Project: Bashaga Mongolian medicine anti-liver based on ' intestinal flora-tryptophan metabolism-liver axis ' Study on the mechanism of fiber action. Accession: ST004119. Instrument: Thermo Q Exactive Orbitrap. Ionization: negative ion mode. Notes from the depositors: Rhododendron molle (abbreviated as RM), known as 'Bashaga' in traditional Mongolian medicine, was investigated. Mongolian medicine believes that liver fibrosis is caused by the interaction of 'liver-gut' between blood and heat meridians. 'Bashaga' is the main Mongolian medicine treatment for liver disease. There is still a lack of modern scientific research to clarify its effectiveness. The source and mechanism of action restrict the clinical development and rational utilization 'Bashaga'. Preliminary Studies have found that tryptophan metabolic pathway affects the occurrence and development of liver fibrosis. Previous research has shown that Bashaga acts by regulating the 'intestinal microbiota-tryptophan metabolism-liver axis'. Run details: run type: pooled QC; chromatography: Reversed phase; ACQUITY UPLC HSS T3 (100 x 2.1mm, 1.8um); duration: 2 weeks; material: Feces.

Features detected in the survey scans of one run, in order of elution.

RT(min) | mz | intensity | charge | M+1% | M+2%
5.62 | 643.3226 | 5.8e4 | - | - | -
5.62 | 325.1658 | 5.6e4 | - | - | -
5.62 | 469.2954 | 3.0e4 | - | - | -
5.62 | 115.0388 | 2.4e4 | - | - | -
5.65 | 437.2908 | 4.0e5 | 1 | 31 | -
5.65 | 124.8900 | 2.8e5 | - | - | -
5.65 | 748.3876 | 2.8e5 | - | - | -
5.65 | 459.2732 | 1.7e5 | 1 | 28 | -
5.65 | 293.2123 | 1.2e5 | - | - | -
5.65 | 211.1333 | 8.2e4 | - | - | -
5.65 | 120.8975 | 7.3e4 | - | - | -
5.65 | 277.1807 | 4.8e4 | - | - | -
5.65 | 207.1383 | 4.5e4 | - | - | -
5.65 | 458.1609 | 3.0e4 | - | - | -
5.65 | 472.8335 | 2.9e4 | - | - | -
5.65 | 476.7759 | 2.7e4 | - | - | -
5.69 | 487.1738 | 1.8e5 | - | - | -
5.69 | 472.0089 | 1.3e5 | - | - | -
5.69 | 372.1662 | 1.1e5 | - | - | -
5.69 | 281.1757 | 4.2e4 | - | - | -
5.69 | 357.2650 | 3.7e4 | - | - | -
5.73 | 536.3228 | 5.1e5 | 1 | 28 | -
5.73 | 598.1919 | 2.0e5 | - | - | -
5.73 | 541.3149 | 1.6e5 | - | - | -
5.73 | 634.1689 | 1.5e5 | - | - | -
5.73 | 600.1884 | 1.3e5 | - | - | -
5.73 | 636.1652 | 1.3e5 | - | - | -
5.73 | 558.3042 | 1.2e5 | - | - | -
5.73 | 505.3536 | 9.7e4 | 1 | 37 | -
5.73 | 552.1266 | 8.5e4 | - | - | -
5.73 | 534.1920 | 6.9e4 | - | - | -
5.73 | 621.4001 | 6.7e4 | - | - | -
5.73 | 531.3003 | 6.2e4 | - | - | -
5.73 | 496.3365 | 4.4e4 | - | - | -
5.73 | 743.3330 | 3.1e4 | - | - | -
5.73 | 549.2528 | 2.7e4 | - | - | -
5.76 | 491.2102 | 2.5e5 | 1 | 30 | -
5.76 | 427.1792 | 2.2e5 | - | - | -
5.76 | 509.2885 | 9.2e4 | - | - | -
5.76 | 671.3492 | 7.8e4 | - | - | -
5.76 | 351.1846 | 6.3e4 | - | - | -
5.76 | 554.1236 | 5.8e4 | - | - | -
5.76 | 476.0950 | 5.1e4 | - | - | -
5.76 | 335.8620 | 3.9e4 | - | - | -
5.76 | 379.2491 | 3.0e4 | - | - | -
5.76 | 407.2438 | 2.7e4 | - | - | -
5.76 | 209.0660 | 2.6e4 | - | - | -
5.76 | 363.8758 | 2.5e4 | - | - | -
5.80 | 487.3428 | 4.3e5 | 1 | 28 | -
5.80 | 213.9160 | 4.2e5 | - | - | -
5.80 | 524.1717 | 3.7e5 | 1 | 25 | -
5.80 | 492.2341 | 3.2e5 | - | - | -
5.80 | 509.2242 | 2.8e5 | - | - | -
5.80 | 417.2283 | 1.6e5 | - | - | -
5.80 | 468.2731 | 1.5e5 | - | - | -
5.80 | 287.2227 | 1.5e5 | - | - | -
5.80 | 512.3068 | 5.1e4 | - | - | -
5.80 | 551.3043 | 4.3e4 | - | - | -
5.80 | 225.1492 | 4.2e4 | - | - | -
5.80 | 507.2960 | 3.2e4 | - | - | -
5.83 | 225.9261 | 1.2e5 | - | - | -
5.83 | 389.2000 | 1.1e5 | - | - | -
5.83 | 431.3165 | 8.2e4 | - | - | -
5.83 | 501.3223 | 7.0e4 | - | - | -
5.83 | 455.3167 | 6.6e4 | - | - | -
5.83 | 543.3356 | 5.3e4 | - | - | -
5.83 | 365.2332 | 5.2e4 | - | - | -
5.83 | 288.1220 | 4.8e4 | - | - | -
5.83 | 479.3741 | 4.0e4 | - | - | -
5.83 | 499.3275 | 3.9e4 | - | - | -
5.83 | 268.7790 | 3.6e4 | - | - | -
5.83 | 483.3117 | 3.5e4 | - | - | -
5.83 | 465.2855 | 3.2e4 | - | - | -
5.83 | 341.2330 | 2.9e4 | - | - | -
5.87 | 485.3272 | 2.7e5 | 1 | 38 | -
5.87 | 377.2696 | 1.4e5 | - | - | -
5.87 | 188.9120 | 3.3e4 | - | - | -
5.91 | 453.2316 | 4.6e5 | 1 | 23 | -
5.91 | 507.3324 | 2.0e5 | 1 | 29 | -
5.91 | 511.3040 | 1.6e5 | - | - | -
5.91 | 461.3275 | 1.5e5 | 1 | 28 | -
5.91 | 343.2853 | 1.2e5 | - | - | -
5.91 | 242.0278 | 9.7e4 | - | - | -
5.91 | 499.3085 | 8.7e4 | 1 | 30 | -
5.91 | 521.3485 | 8.3e4 | - | - | -
5.91 | 258.9157 | 5.5e4 | - | - | -
5.91 | 513.3035 | 4.2e4 | - | - | -
5.91 | 333.2073 | 4.2e4 | - | - | -
5.91 | 229.9156 | 3.6e4 | - | - | -
5.91 | 471.3443 | 3.3e4 | - | - | -
5.91 | 209.8331 | 3.0e4 | - | - | -
5.91 | 391.2135 | 2.6e4 | - | - | -
5.94 | 436.2468 | 3.0e5 | - | - | -
5.94 | 643.3230 | 8.0e4 | - | - | -
5.94 | 626.3330 | 7.2e4 | - | - | -
5.94 | 537.3436 | 6.5e4 | - | - | -
5.94 | 368.2803 | 5.5e4 | - | - | -
5.94 | 527.3045 | 4.3e4 | - | - | -
5.94 | 423.2751 | 4.3e4 | - | - | -
5.94 | 401.0877 | 3.9e4 | - | - | -
